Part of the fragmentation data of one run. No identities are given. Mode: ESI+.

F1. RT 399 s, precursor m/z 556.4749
BEGIN PEAKS
133.0859 [1796]
163.0754 [1592]
177.1144 [3755]
213.2179 [1959]
221.1341 [2776]
257.2480 [1388]
258.2553 [2122]
265.1680 [1878]
283.1710 [1388]
301.2717 [1388]
371.2380 [1918]
372.2310 [2612]
458.7803 [2694]
459.7927 [1837]
539.4160 [10000]
540.4182 [3959]
553.4294 [2367]
554.4325 [1837]
END PEAKS

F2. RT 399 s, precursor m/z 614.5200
BEGIN PEAKS
117.0906 [519]
133.0857 [1817]
177.1130 [1869]
221.1384 [900]
271.2686 [484]
277.2073 [467]
309.1865 [727]
315.2890 [900]
316.2860 [502]
327.2057 [623]
337.1045 [1038]
371.2283 [779]
382.1872 [484]
415.2538 [3564]
416.2516 [796]
597.4561 [10000]
598.4599 [3443]
599.4585 [1419]
END PEAKS

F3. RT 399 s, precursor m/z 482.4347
BEGIN PEAKS
127.1475 [351]
133.0863 [2700]
141.1129 [375]
177.1110 [978]
195.1189 [271]
221.1411 [714]
227.2361 [320]
243.1501 [271]
265.1620 [547]
271.2608 [541]
283.1747 [4785]
284.1785 [972]
315.2882 [418]
377.3227 [455]
450.2813 [511]
465.3779 [10000]
466.3821 [3105]
467.3865 [682]
END PEAKS

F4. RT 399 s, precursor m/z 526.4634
BEGIN PEAKS
133.0855 [1055]
177.1107 [1395]
178.1134 [374]
183.2097 [443]
221.1403 [1132]
227.2399 [341]
265.1639 [630]
271.2614 [306]
283.1767 [417]
315.2871 [723]
327.2015 [2664]
328.2026 [834]
465.3853 [332]
494.3138 [460]
509.4039 [10000]
510.4078 [3030]
511.4094 [656]
524.4127 [332]
END PEAKS

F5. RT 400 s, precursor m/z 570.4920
BEGIN PEAKS
127.1474 [776]
133.0852 [2095]
177.1116 [1447]
205.1462 [509]
221.1369 [660]
227.2432 [417]
243.1517 [567]
265.1655 [787]
271.2635 [1227]
353.2194 [475]
371.2304 [3172]
372.2300 [672]
403.3369 [417]
465.3734 [532]
553.4315 [10000]
554.4316 [2709]
555.4305 [938]
556.4335 [672]
END PEAKS

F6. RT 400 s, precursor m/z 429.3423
BEGIN PEAKS
100.9896 [1862]
102.0640 [5584]
133.0850 [10000]
144.0748 [2895]
155.1049 [3654]
164.1060 [1862]
166.0931 [3931]
175.0994 [2207]
177.1142 [4345]
188.1033 [5034]
204.1307 [1930]
210.1199 [2551]
232.1297 [2965]
233.0667 [5034]
257.1944 [1930]
296.1913 [1862]
329.1841 [6066]
410.3472 [2483]
END PEAKS

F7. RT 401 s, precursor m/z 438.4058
BEGIN PEAKS
102.0675 [433]
133.0850 [3916]
134.0899 [594]
172.9982 [450]
177.1132 [3035]
195.1237 [642]
239.1026 [417]
239.1485 [9243]
240.1517 [1396]
241.1701 [658]
271.2672 [915]
315.2922 [1075]
406.2561 [690]
417.7443 [482]
421.2891 [465]
421.3512 [10000]
422.3553 [2505]
423.3604 [739]
END PEAKS

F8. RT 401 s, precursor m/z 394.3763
BEGIN PEAKS
111.1164 [412]
113.0552 [429]
113.1299 [583]
127.1445 [480]
133.0878 [2487]
157.0987 [412]
177.1113 [944]
178.1183 [566]
183.2120 [635]
195.1230 [7529]
196.1293 [875]
219.0320 [412]
300.1775 [497]
302.1443 [446]
309.1417 [429]
315.2875 [429]
377.3259 [10000]
378.3322 [1938]
END PEAKS

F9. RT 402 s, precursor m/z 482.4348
BEGIN PEAKS
113.1362 [291]
133.0863 [1570]
134.0901 [332]
177.1110 [1071]
183.2087 [507]
195.1216 [390]
227.2362 [291]
239.1465 [366]
265.1640 [465]
271.2617 [731]
283.1750 [5166]
284.1768 [1171]
285.1827 [332]
315.2894 [432]
463.3546 [341]
465.3774 [10000]
466.3793 [2343]
467.3820 [424]
END PEAKS

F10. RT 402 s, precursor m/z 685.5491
BEGIN PEAKS
113.1292 [2289]
117.0912 [2513]
133.0853 [10000]
177.1101 [6259]
183.2144 [2289]
184.2160 [2347]
221.1389 [3016]
265.1683 [2737]
271.2637 [4246]
283.1789 [2682]
309.1855 [4468]
315.2890 [7261]
316.2929 [2067]
353.2132 [3351]
359.3228 [2906]
447.3785 [1787]
485.3000 [2626]
503.3087 [3072]
END PEAKS

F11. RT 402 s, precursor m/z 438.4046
BEGIN PEAKS
89.0672 [317]
127.1464 [358]
133.0861 [1227]
177.1110 [1370]
183.2070 [532]
193.1630 [388]
195.1191 [593]
221.1418 [562]
239.1488 [4407]
240.1536 [654]
265.1646 [501]
271.2628 [593]
299.2653 [399]
315.2856 [286]
340.2111 [409]
421.3513 [10000]
422.3513 [1411]
423.3584 [419]
END PEAKS

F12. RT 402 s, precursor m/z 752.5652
BEGIN PEAKS
150.0568 [2460]
178.0745 [2049]
183.2107 [1967]
202.1667 [2132]
349.8641 [2132]
389.1964 [2132]
464.2906 [2049]
509.1318 [2377]
514.3669 [2049]
569.3118 [2214]
576.5364 [2132]
617.2932 [2132]
628.8574 [2214]
731.5333 [4182]
732.5509 [3279]
748.5659 [7214]
749.5731 [10000]
750.5902 [3196]
END PEAKS

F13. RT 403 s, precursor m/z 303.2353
BEGIN PEAKS
89.0232 [571]
117.0165 [398]
119.0805 [319]
135.0275 [319]
139.1110 [279]
145.0858 [10000]
146.0909 [1541]
149.1351 [332]
155.0673 [651]
173.0792 [770]
174.0852 [305]
191.0950 [465]
201.1486 [1819]
202.1508 [398]
205.0151 [305]
209.0863 [279]
250.2205 [332]
272.1210 [292]
END PEAKS

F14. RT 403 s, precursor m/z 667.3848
BEGIN PEAKS
109.0988 [327]
179.1107 [303]
201.1643 [292]
239.1684 [280]
243.0928 [374]
310.0163 [280]
325.1981 [7085]
326.2025 [1517]
365.1352 [10000]
365.2033 [618]
366.1385 [3232]
367.1409 [537]
384.3707 [280]
387.1748 [303]
425.2349 [280]
663.4655 [6069]
664.4681 [8784]
665.4719 [3967]
END PEAKS

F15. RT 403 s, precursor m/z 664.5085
BEGIN PEAKS
163.0741 [1204]
228.1261 [371]
231.0606 [320]
252.1712 [333]
276.1472 [333]
303.2224 [512]
325.1977 [6940]
326.2037 [998]
365.1357 [10000]
366.1367 [1217]
401.2124 [346]
451.3235 [371]
481.2574 [371]
562.3212 [320]
612.7712 [333]
648.2512 [333]
660.5168 [602]
661.5142 [820]
END PEAKS

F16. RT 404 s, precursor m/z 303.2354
BEGIN PEAKS
89.0279 [968]
99.0029 [409]
115.9680 [409]
145.0857 [10000]
146.0882 [1440]
152.1882 [409]
163.0759 [409]
167.0533 [559]
173.0826 [645]
185.0481 [409]
201.1503 [2107]
202.1507 [968]
205.0123 [452]
216.0582 [409]
230.1488 [559]
247.1539 [452]
274.1716 [495]
301.1449 [409]
END PEAKS

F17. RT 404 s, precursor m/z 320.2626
BEGIN PEAKS
99.0053 [393]
99.0785 [393]
110.9739 [427]
124.1144 [393]
145.0861 [10000]
145.1459 [427]
146.0876 [1726]
201.1487 [6035]
202.1521 [820]
205.0891 [427]
210.0737 [496]
219.1590 [735]
245.2228 [513]
247.1541 [837]
303.2131 [701]
318.2054 [1743]
318.2414 [530]
318.7051 [1042]
END PEAKS

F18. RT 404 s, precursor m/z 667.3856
BEGIN PEAKS
88.9547 [298]
160.9803 [324]
189.0428 [285]
251.0925 [298]
325.1970 [6094]
326.2036 [1141]
337.1227 [337]
355.2800 [298]
365.1363 [10000]
366.1396 [3113]
367.2066 [895]
371.2157 [311]
643.9200 [350]
656.6466 [311]
663.4638 [4800]
664.4702 [8896]
664.8499 [298]
665.4734 [2517]
END PEAKS

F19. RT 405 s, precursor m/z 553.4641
BEGIN PEAKS
113.1306 [865]
133.0848 [6431]
134.0878 [842]
177.1121 [3879]
179.1216 [975]
183.2086 [1442]
221.1353 [2040]
265.1635 [1841]
271.2632 [2350]
272.2597 [1619]
283.1746 [1530]
315.2899 [2107]
327.2026 [1442]
353.2097 [887]
371.2261 [10000]
372.2309 [1464]
373.2364 [1086]
509.3976 [1064]
END PEAKS

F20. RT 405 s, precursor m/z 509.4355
BEGIN PEAKS
125.1332 [680]
131.0712 [1209]
133.0866 [4080]
177.1138 [2822]
183.2126 [1637]
205.1432 [731]
221.1388 [2871]
227.2340 [1637]
239.1483 [1461]
265.1657 [1008]
271.2645 [680]
283.1727 [1108]
289.9553 [680]
315.2852 [2720]
327.2000 [10000]
328.2056 [2418]
329.2057 [1008]
449.7821 [907]
END PEAKS

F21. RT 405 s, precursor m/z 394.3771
BEGIN PEAKS
124.0768 [285]
126.9817 [311]
131.0718 [311]
133.0856 [2335]
134.0893 [285]
177.1131 [597]
178.1146 [285]
183.2093 [428]
195.1233 [10000]
195.1689 [285]
196.0421 [428]
196.1235 [1141]
199.1279 [324]
271.2663 [389]
376.3785 [363]
377.3254 [7939]
378.3311 [2128]
379.3246 [376]
END PEAKS

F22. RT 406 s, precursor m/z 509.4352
BEGIN PEAKS
97.0994 [1016]
105.0357 [920]
133.0849 [7617]
134.0863 [1873]
141.1635 [1079]
177.1115 [6445]
178.1134 [1333]
183.2122 [1111]
203.1517 [825]
221.1364 [3586]
239.1479 [1555]
283.1708 [1365]
284.1729 [984]
315.2912 [1301]
327.2009 [10000]
328.2086 [3110]
465.3922 [1460]
485.8237 [1047]
END PEAKS

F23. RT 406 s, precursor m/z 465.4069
BEGIN PEAKS
95.0860 [560]
121.0676 [581]
133.0855 [5371]
160.0432 [623]
177.1118 [3381]
178.1124 [623]
183.2093 [726]
184.2186 [560]
195.1202 [1245]
221.1384 [685]
227.2342 [623]
239.1459 [1349]
271.2607 [934]
282.3038 [581]
283.1750 [10000]
284.1399 [602]
284.1782 [1432]
421.3517 [768]
END PEAKS

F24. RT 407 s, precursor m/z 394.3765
BEGIN PEAKS
107.0720 [321]
127.1451 [244]
133.0858 [1498]
164.1059 [206]
177.1136 [641]
178.1135 [229]
183.2085 [352]
195.1232 [10000]
196.1252 [1077]
197.1266 [214]
271.2619 [359]
315.2890 [275]
333.2954 [260]
377.3246 [5576]
378.3262 [1001]
END PEAKS

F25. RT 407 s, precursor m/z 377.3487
BEGIN PEAKS
105.0785 [540]
113.1292 [721]
127.1466 [1577]
128.1473 [518]
133.0854 [4482]
134.0870 [586]
151.0971 [766]
164.0805 [428]
169.1312 [630]
177.1117 [1599]
178.1249 [450]
195.1213 [10000]
196.1184 [496]
199.1138 [518]
271.2592 [496]
289.2719 [450]
301.1050 [473]
327.1854 [496]
END PEAKS

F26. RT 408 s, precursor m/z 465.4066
BEGIN PEAKS
127.1543 [679]
131.0696 [1071]
133.0850 [6030]
134.0847 [679]
141.1636 [757]
177.1125 [3447]
177.1682 [679]
183.2100 [1332]
195.1216 [1410]
227.2302 [940]
239.1496 [1802]
271.2672 [1279]
283.1743 [10000]
284.1803 [2949]
285.1805 [652]
315.2824 [1488]
332.8093 [627]
463.3004 [914]
END PEAKS

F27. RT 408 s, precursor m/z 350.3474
BEGIN PEAKS
107.0658 [360]
113.1321 [764]
114.1403 [360]
127.1498 [605]
133.0871 [1556]
134.0836 [331]
141.1644 [360]
150.8593 [317]
151.0965 [10000]
152.1000 [894]
195.1134 [389]
252.0798 [375]
271.2515 [331]
272.2589 [389]
333.3002 [3660]
334.3043 [547]
335.3031 [519]
341.7777 [331]
END PEAKS

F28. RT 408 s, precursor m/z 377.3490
BEGIN PEAKS
107.0733 [471]
113.1355 [432]
127.1486 [451]
133.0856 [3391]
134.0884 [784]
151.0947 [1216]
177.1115 [1785]
179.1134 [451]
180.1181 [412]
181.0131 [392]
183.2136 [784]
195.1226 [10000]
219.0173 [451]
222.1476 [392]
230.1534 [471]
271.2617 [686]
334.2835 [412]
343.6733 [490]
END PEAKS

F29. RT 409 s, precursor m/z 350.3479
BEGIN PEAKS
89.0654 [423]
111.1206 [367]
113.1336 [338]
127.1457 [677]
133.0857 [1805]
151.0962 [10000]
152.1014 [621]
153.0988 [606]
184.2068 [310]
207.8863 [310]
217.1439 [451]
257.1051 [338]
267.1225 [352]
329.0005 [324]
333.2990 [2820]
334.2986 [1058]
341.2338 [437]
342.6935 [338]
END PEAKS

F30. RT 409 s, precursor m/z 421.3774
BEGIN PEAKS
125.1377 [651]
127.1453 [677]
131.0696 [732]
133.0848 [6069]
151.0997 [1138]
177.1111 [1328]
183.2125 [1111]
195.1215 [867]
197.9678 [732]
217.0414 [704]
239.1481 [10000]
240.1509 [840]
241.1502 [704]
263.2371 [651]
294.1348 [651]
295.1279 [704]
377.3281 [922]
387.2570 [786]
END PEAKS

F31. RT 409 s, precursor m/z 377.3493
BEGIN PEAKS
113.1346 [695]
121.0611 [535]
133.0853 [1525]
134.0870 [562]
137.0596 [535]
141.1668 [641]
151.0954 [1711]
152.0975 [615]
177.1116 [1042]
179.1172 [588]
183.2097 [989]
193.0332 [722]
195.1234 [10000]
196.1268 [1150]
197.1295 [668]
293.1945 [615]
338.1190 [641]
346.6508 [562]
END PEAKS

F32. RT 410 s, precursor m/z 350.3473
BEGIN PEAKS
89.0616 [818]
107.0696 [901]
127.1495 [482]
133.0829 [2034]
134.0907 [545]
149.0259 [503]
151.0963 [10000]
152.1004 [2285]
175.0099 [545]
238.0677 [482]
258.1008 [566]
275.0613 [482]
275.1603 [482]
317.9153 [503]
331.2984 [503]
333.3000 [3501]
334.3115 [1257]
335.2954 [671]
END PEAKS

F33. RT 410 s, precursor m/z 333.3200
BEGIN PEAKS
105.0326 [2932]
107.0713 [679]
109.1031 [617]
133.0872 [1790]
134.0755 [710]
134.0916 [617]
141.1671 [741]
149.0597 [10000]
150.0638 [1605]
151.0964 [3828]
152.1024 [741]
153.0997 [587]
227.2322 [648]
248.1647 [1019]
271.1904 [679]
277.1924 [617]
315.1277 [587]
317.1818 [617]
END PEAKS

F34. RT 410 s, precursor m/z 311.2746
BEGIN PEAKS
173.0845 [8518]
271.2559 [8151]
273.2605 [7410]
277.1329 [10000]
294.2202 [7040]
304.1905 [7410]
309.1425 [7781]
END PEAKS

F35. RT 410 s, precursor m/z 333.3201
BEGIN PEAKS
80.1026 [304]
105.0333 [996]
106.0367 [387]
127.1454 [304]
133.0841 [512]
139.0760 [359]
141.0220 [304]
149.0593 [10000]
150.0630 [1065]
151.0328 [346]
151.0958 [1453]
152.1001 [374]
206.0643 [291]
213.1573 [332]
219.2088 [277]
269.2393 [318]
288.6941 [318]
331.2262 [484]
END PEAKS

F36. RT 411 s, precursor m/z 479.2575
BEGIN PEAKS
124.0857 [532]
133.0863 [1711]
165.1572 [437]
177.1119 [1521]
183.2139 [589]
195.1259 [494]
196.1231 [437]
198.1191 [475]
239.1491 [1122]
271.2665 [475]
283.1747 [9619]
315.2936 [723]
381.1852 [456]
399.3069 [1825]
465.3790 [10000]
466.3858 [742]
477.2374 [437]
477.3191 [989]
END PEAKS

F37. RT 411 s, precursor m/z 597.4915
BEGIN PEAKS
117.0928 [1025]
133.0857 [10000]
161.1178 [848]
177.1141 [3040]
183.2140 [1802]
221.1439 [2262]
239.1502 [1237]
263.1599 [848]
265.1626 [2827]
271.2613 [1731]
315.2877 [2367]
327.1947 [2510]
401.2128 [848]
415.2519 [4700]
416.2627 [1307]
417.2642 [1484]
463.3018 [848]
510.4023 [848]
END PEAKS

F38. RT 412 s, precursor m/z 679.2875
BEGIN PEAKS
181.0266 [287]
222.1358 [311]
251.2345 [263]
291.1044 [311]
293.2286 [263]
337.1030 [4504]
338.1060 [1219]
361.1938 [275]
363.1918 [299]
365.1356 [10000]
366.1385 [2749]
367.1436 [358]
382.2845 [287]
438.3448 [287]
499.5895 [311]
532.2382 [275]
677.3986 [370]
677.4688 [562]
END PEAKS

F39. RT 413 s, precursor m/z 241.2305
BEGIN PEAKS
95.0840 [2266]
97.1034 [1554]
107.0859 [3430]
109.1022 [2588]
111.1155 [1456]
115.0750 [1521]
121.1008 [2717]
125.0945 [1748]
135.1174 [4531]
139.1127 [4304]
149.1329 [3074]
150.1360 [1909]
163.0768 [1942]
167.1409 [2622]
205.1939 [10000]
206.1975 [2524]
223.2048 [5693]
224.2072 [1813]
END PEAKS

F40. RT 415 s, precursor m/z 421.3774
BEGIN PEAKS
110.9761 [871]
111.1197 [1136]
133.0871 [6855]
134.0825 [985]
141.0952 [1061]
141.1603 [985]
151.0993 [909]
177.1135 [2235]
183.1463 [947]
183.2094 [1628]
221.1353 [909]
238.9768 [1061]
239.1471 [10000]
240.1505 [1439]
241.1487 [909]
252.1666 [947]
285.0804 [985]
377.1662 [909]
END PEAKS

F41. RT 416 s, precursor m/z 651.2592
BEGIN PEAKS
119.0862 [674]
146.1202 [602]
163.0741 [1494]
225.1241 [506]
251.0487 [578]
268.0139 [506]
269.1218 [578]
303.1824 [506]
311.2554 [651]
312.0119 [602]
312.2648 [530]
327.1856 [506]
337.1043 [10000]
338.1070 [3350]
365.1345 [2192]
391.3020 [674]
609.4344 [530]
633.3985 [723]
END PEAKS

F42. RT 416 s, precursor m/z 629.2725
BEGIN PEAKS
105.0347 [9180]
119.0871 [4426]
163.0769 [10000]
164.0767 [5410]
209.1239 [3772]
255.1545 [4098]
257.0701 [3936]
261.1101 [6231]
301.2067 [4262]
337.1029 [8035]
338.1066 [7379]
364.2574 [4262]
501.3242 [4426]
501.9655 [3936]
543.2488 [4098]
577.7738 [4262]
627.3229 [7051]
627.3821 [5246]
END PEAKS

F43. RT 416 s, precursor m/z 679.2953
BEGIN PEAKS
231.1424 [334]
254.2818 [297]
271.0366 [321]
284.2282 [359]
336.9939 [334]
337.1047 [4636]
337.1946 [297]
338.1047 [989]
339.1147 [433]
341.8623 [297]
365.1353 [10000]
366.1395 [2708]
367.1407 [643]
400.1858 [359]
470.3169 [309]
473.1802 [359]
518.4412 [396]
677.4784 [470]
END PEAKS

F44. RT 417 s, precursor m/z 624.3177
BEGIN PEAKS
105.0342 [1263]
106.0340 [461]
136.0861 [295]
141.1157 [461]
159.1114 [331]
163.0759 [10000]
164.0793 [1122]
221.1161 [1676]
261.1121 [425]
265.1084 [413]
337.1056 [1180]
338.1071 [449]
369.1335 [1357]
370.1339 [555]
371.1369 [331]
427.1778 [1074]
620.4450 [354]
621.4457 [555]
END PEAKS

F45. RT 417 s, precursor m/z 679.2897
BEGIN PEAKS
169.0976 [383]
172.0893 [400]
177.1286 [367]
241.9985 [367]
266.1843 [350]
332.9218 [433]
337.1043 [6685]
338.1083 [1750]
339.1081 [417]
365.1366 [10000]
366.1394 [2683]
367.2005 [417]
391.3334 [417]
401.1848 [450]
409.2780 [383]
417.3139 [600]
456.3136 [383]
593.2853 [400]
END PEAKS

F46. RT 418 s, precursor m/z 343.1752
BEGIN PEAKS
105.0331 [5728]
106.0374 [1214]
118.9657 [554]
119.0546 [844]
143.1146 [580]
155.0594 [580]
163.0753 [10000]
164.0777 [1899]
165.0815 [818]
171.1100 [554]
231.2060 [528]
235.1348 [528]
244.2121 [634]
275.2594 [528]
303.1750 [554]
311.1870 [634]
334.2220 [607]
341.1679 [712]
END PEAKS

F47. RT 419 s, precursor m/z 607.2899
BEGIN PEAKS
95.0842 [801]
103.0744 [941]
105.0341 [5088]
106.0346 [1324]
149.0211 [871]
163.0756 [10000]
164.0753 [3555]
171.9590 [836]
221.1197 [1255]
245.0674 [906]
285.1752 [941]
301.1466 [836]
336.1659 [801]
351.1934 [941]
485.3465 [836]
486.2800 [871]
605.4024 [1289]
605.4428 [1011]
END PEAKS

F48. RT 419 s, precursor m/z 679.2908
BEGIN PEAKS
199.1186 [389]
204.1109 [331]
239.7674 [418]
337.1037 [4438]
337.1984 [360]
338.1041 [1499]
365.0586 [331]
365.1354 [10000]
366.1384 [2537]
367.1816 [346]
444.1379 [331]
520.3286 [389]
539.3492 [403]
595.7678 [375]
641.4506 [403]
647.4725 [360]
676.4567 [346]
677.3771 [389]
END PEAKS

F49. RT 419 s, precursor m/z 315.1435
BEGIN PEAKS
105.0330 [3682]
106.0387 [538]
149.0605 [10000]
150.0641 [1558]
177.0849 [652]
297.2567 [567]
299.1520 [595]
299.2518 [652]
304.1976 [567]
END PEAKS

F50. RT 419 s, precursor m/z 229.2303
BEGIN PEAKS
93.9803 [3048]
101.0610 [4858]
103.0761 [10000]
117.0917 [6381]
121.1005 [4953]
122.1084 [3238]
125.1334 [2571]
131.1077 [4573]
139.1104 [4858]
140.9582 [2668]
149.1310 [3143]
159.1375 [4096]
173.1546 [3335]
181.0588 [2763]
187.1695 [3430]
191.1836 [5621]
209.1527 [3714]
209.1956 [4381]
END PEAKS

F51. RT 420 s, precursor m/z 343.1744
BEGIN PEAKS
104.8932 [649]
105.0335 [7119]
106.0362 [876]
124.1123 [565]
132.1029 [593]
133.1173 [593]
163.0748 [10000]
164.0773 [2203]
183.0306 [565]
249.0961 [791]
265.1506 [593]
283.1466 [593]
285.0301 [621]
302.1433 [621]
308.2745 [819]
316.3257 [621]
325.1603 [649]
341.2929 [537]
END PEAKS

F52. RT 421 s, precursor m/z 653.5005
BEGIN PEAKS
133.0860 [383]
191.1401 [255]
229.1907 [287]
275.2032 [255]
289.1656 [351]
291.8445 [298]
337.1043 [10000]
338.1085 [2434]
339.1074 [500]
349.7713 [287]
365.1327 [372]
366.1357 [319]
377.2109 [266]
416.2464 [287]
563.0103 [319]
645.4482 [436]
651.4193 [298]
651.4720 [298]
END PEAKS

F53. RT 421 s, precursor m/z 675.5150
BEGIN PEAKS
124.0791 [411]
149.0578 [442]
163.0753 [600]
165.0805 [363]
195.1913 [458]
243.0544 [458]
243.0978 [442]
336.3008 [458]
337.1052 [4756]
338.1037 [600]
360.1947 [648]
365.1353 [10000]
366.1408 [995]
556.2979 [395]
631.3283 [379]
657.4490 [490]
666.9582 [427]
667.9557 [427]
END PEAKS

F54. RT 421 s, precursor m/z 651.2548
BEGIN PEAKS
109.0636 [648]
163.0823 [576]
230.1519 [576]
248.2807 [623]
327.7634 [576]
329.2640 [600]
330.2617 [695]
337.1042 [10000]
338.1105 [2781]
339.1156 [935]
365.1360 [1127]
417.2571 [671]
460.7331 [671]
546.8371 [935]
644.9457 [2158]
645.4534 [887]
646.4558 [623]
647.4438 [671]
END PEAKS

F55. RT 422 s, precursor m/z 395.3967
BEGIN PEAKS
105.0696 [755]
109.1010 [906]
133.0878 [2944]
134.0939 [660]
145.1018 [1528]
147.1181 [1283]
157.0998 [1113]
159.1172 [1660]
163.1498 [811]
177.1107 [755]
195.1232 [10000]
196.1280 [906]
199.1428 [792]
255.2094 [755]
287.2700 [641]
297.2572 [623]
377.3284 [4622]
378.3872 [679]
END PEAKS

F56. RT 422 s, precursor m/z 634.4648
BEGIN PEAKS
133.0857 [1774]
134.0963 [978]
163.0735 [856]
262.1232 [795]
295.7022 [826]
337.1087 [1193]
410.3607 [795]
443.3461 [978]
622.9326 [1467]
629.7305 [948]
631.2484 [2844]
631.4500 [10000]
631.9488 [6206]
632.1808 [856]
632.2531 [2629]
632.4541 [4954]
632.8829 [1284]
632.9553 [2446]
END PEAKS

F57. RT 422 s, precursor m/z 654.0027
BEGIN PEAKS
119.0827 [419]
135.0812 [454]
144.0819 [401]
171.1204 [401]
174.1062 [489]
253.1511 [541]
298.8012 [454]
321.1354 [489]
322.8659 [436]
337.1040 [10000]
338.1079 [3176]
365.1405 [1012]
483.3572 [768]
502.5893 [436]
518.2893 [419]
575.4091 [698]
651.3789 [611]
651.4398 [524]
END PEAKS

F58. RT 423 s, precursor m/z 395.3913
BEGIN PEAKS
105.0681 [4117]
107.0863 [3527]
117.0693 [5424]
131.0855 [6537]
133.0998 [6926]
145.1008 [7647]
157.1000 [5163]
159.1168 [9605]
173.1337 [4640]
195.1228 [10000]
241.1952 [4901]
247.2437 [3594]
255.2112 [3986]
275.2699 [7316]
289.2901 [3527]
301.2881 [3527]
377.3274 [6078]
378.3264 [4117]
END PEAKS

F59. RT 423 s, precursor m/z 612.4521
BEGIN PEAKS
133.0861 [1487]
177.1066 [1896]
201.1587 [1450]
215.1816 [1338]
297.2098 [1041]
337.1049 [2601]
395.3687 [3084]
396.3704 [1821]
531.3823 [2453]
596.5977 [1041]
600.9234 [2341]
601.4182 [1748]
601.9183 [1004]
603.4041 [1561]
609.4351 [10000]
609.9404 [6355]
610.4418 [6617]
610.9387 [2156]
END PEAKS

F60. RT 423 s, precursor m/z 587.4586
BEGIN PEAKS
131.0719 [1755]
133.1103 [1755]
141.1116 [1832]
168.1036 [1985]
178.1117 [2443]
225.1598 [2061]
264.2769 [1832]
377.2093 [2289]
429.2711 [1832]
560.3477 [1832]
578.9148 [10000]
579.4106 [5345]
579.9150 [3511]
580.4142 [1832]
581.2056 [2138]
581.4009 [4503]
581.8712 [1908]
584.3208 [2443]
END PEAKS

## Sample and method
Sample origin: Homo sapiens
MS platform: maXis
Preparation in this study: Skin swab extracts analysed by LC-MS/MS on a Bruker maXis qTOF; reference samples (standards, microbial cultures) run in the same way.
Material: skin swab
Data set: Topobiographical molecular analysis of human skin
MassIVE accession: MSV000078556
